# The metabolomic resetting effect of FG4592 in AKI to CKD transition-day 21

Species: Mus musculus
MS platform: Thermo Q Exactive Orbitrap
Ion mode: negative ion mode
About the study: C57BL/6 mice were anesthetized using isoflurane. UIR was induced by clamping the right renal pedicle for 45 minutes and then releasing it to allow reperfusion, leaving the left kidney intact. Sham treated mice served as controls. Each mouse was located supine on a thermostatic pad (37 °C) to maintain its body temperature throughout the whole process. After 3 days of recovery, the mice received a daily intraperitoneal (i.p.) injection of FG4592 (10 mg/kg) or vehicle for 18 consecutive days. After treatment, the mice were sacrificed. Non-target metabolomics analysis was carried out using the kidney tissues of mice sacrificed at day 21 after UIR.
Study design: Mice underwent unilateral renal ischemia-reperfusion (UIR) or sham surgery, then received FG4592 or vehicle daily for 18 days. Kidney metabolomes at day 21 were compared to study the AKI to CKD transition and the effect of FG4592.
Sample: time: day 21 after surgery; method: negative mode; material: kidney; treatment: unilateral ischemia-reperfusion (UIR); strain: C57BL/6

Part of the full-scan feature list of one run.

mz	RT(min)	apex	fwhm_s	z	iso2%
135.893	10.73	4.6e5	9	-	-
365.034	10.73	4.0e4	4	-	-
134.046	10.75	6.6e5	2	-	-
126.029	10.75	1.6e5	45	-	-
125.898	10.75	3.9e4	14	-	-
135.970	10.75	3.6e5	57	-	-
315.161	10.75	6.1e4	11	-	-
196.909	10.75	5.1e4	10	-	-
112.984	10.76	8.3e5	3	-	-
136.998	10.76	3.7e5	35	-	-
329.115	10.76	1.5e5	3	1	-
169.014	10.76	4.3e4	11	-	-
371.208	10.77	5.8e5	4	1	-
121.998	10.77	2.2e5	122	-	-
318.063	10.77	5.4e4	4	-	-
272.884	10.78	2.4e5	55	-	-
422.207	10.78	4.7e4	3	-	-
434.204	10.78	3.8e4	3	-	-
116.070	10.78	8.6e5	6	-	-
87.007	10.78	3.9e5	7	-	-
449.226	10.78	7.4e4	3	-	-
353.234	10.79	1.5e5	8	1	-
281.116	10.80	5.3e4	5	-	-
496.275	10.81	1.1e5	4	-	-
259.192	10.81	4.4e4	7	-	-
112.984	10.83	8.3e5	3	-	-
125.899	10.83	4.1e4	13	-	-
619.262	10.83	3.6e4	3	-	-
124.039	10.84	3.9e5	12	-	-
135.893	10.85	4.6e5	6	-	-
102.955	10.85	6.0e4	45	-	-
134.046	10.86	6.2e5	7	-	-
351.218	10.86	7.5e4	11	-	-
87.007	10.86	4.1e5	3	-	-
116.034	10.86	2.6e5	24	-	-
116.070	10.87	8.5e5	5	-	-
301.121	10.87	6.0e4	7	-	-
129.018	10.88	2.3e5	42	-	-
221.085	10.88	1.6e5	3	-	-
112.984	10.89	7.9e5	3	-	-
87.007	10.89	3.8e5	3	-	-
273.884	10.89	5.2e4	55	-	-
134.046	10.90	6.7e5	3	-	-
137.023	10.90	3.0e5	9	-	-
271.109	10.90	1.3e5	4	-	-
150.000	10.90	4.0e4	8	-	-
118.931	10.90	3.5e4	13	-	-
213.149	10.92	1.2e5	13	-	-
114.055	10.93	4.6e5	5	-	-
139.050	10.93	4.6e4	8	-	-
199.035	10.93	4.0e4	7	-	-
112.984	10.94	7.2e5	3	-	-
134.046	10.94	6.7e5	4	-	-
118.049	10.94	3.9e5	247	1	-
142.923	10.94	1.8e5	9	-	-
167.045	10.94	4.4e4	11	-	-
285.207	10.94	3.7e4	22	-	-
215.032	10.95	7.6e4	45	-	-
138.889	10.95	4.7e4	29	-	-
135.893	10.95	4.9e5	4	-	-
329.115	10.95	9.0e4	3	-	-
335.060	10.95	8.2e4	4	-	-
142.923	10.96	1.8e5	4	-	-
206.154	10.96	3.4e4	2	-	-
87.007	10.97	4.1e5	6	-	-
272.187	10.97	1.3e5	4	-	-
148.060	10.98	1.3e5	346	-	-
598.247	10.98	6.2e4	3	2	-
383.211	10.98	5.8e4	4	-	-
209.118	10.98	4.6e4	10	-	-
158.060	10.98	4.5e4	3	-	-
393.229	10.99	6.2e4	3	-	-
136.998	11.00	3.4e5	2	-	-
125.899	11.01	4.5e4	9	-	-
135.893	11.03	5.3e5	4	-	-
150.997	11.03	2.5e5	182	-	-
150.000	11.03	3.5e4	3	-	-
115.919	11.03	4.0e5	40	-	-
135.970	11.03	3.9e5	20	-	-
136.998	11.03	3.7e5	4	-	-
137.023	11.03	3.3e5	5	-	-
223.101	11.03	2.7e5	4	1	-
180.972	11.03	3.9e4	2	-	-
334.996	11.03	3.6e4	23	-	-
135.893	11.06	4.9e5	3	-	-
114.055	11.06	4.4e5	9	-	-
581.242	11.08	7.3e4	10	1	-
136.998	11.09	3.6e5	4	-	-
207.102	11.09	1.1e5	5	-	-
122.023	11.10	4.8e5	28	-	-
419.229	11.10	4.5e4	4	-	-
88.039	11.11	2.8e5	5	-	-
163.050	11.11	4.2e4	4	-	-
87.007	11.11	3.8e5	3	-	-
335.187	11.12	6.7e4	10	-	-
627.250	11.12	5.4e4	2	-	-
302.089	11.12	4.9e4	3	-	-
151.025	11.13	3.5e5	20	-	-
201.905	11.13	6.1e4	45	-	-
125.899	11.13	5.6e4	11	-	-
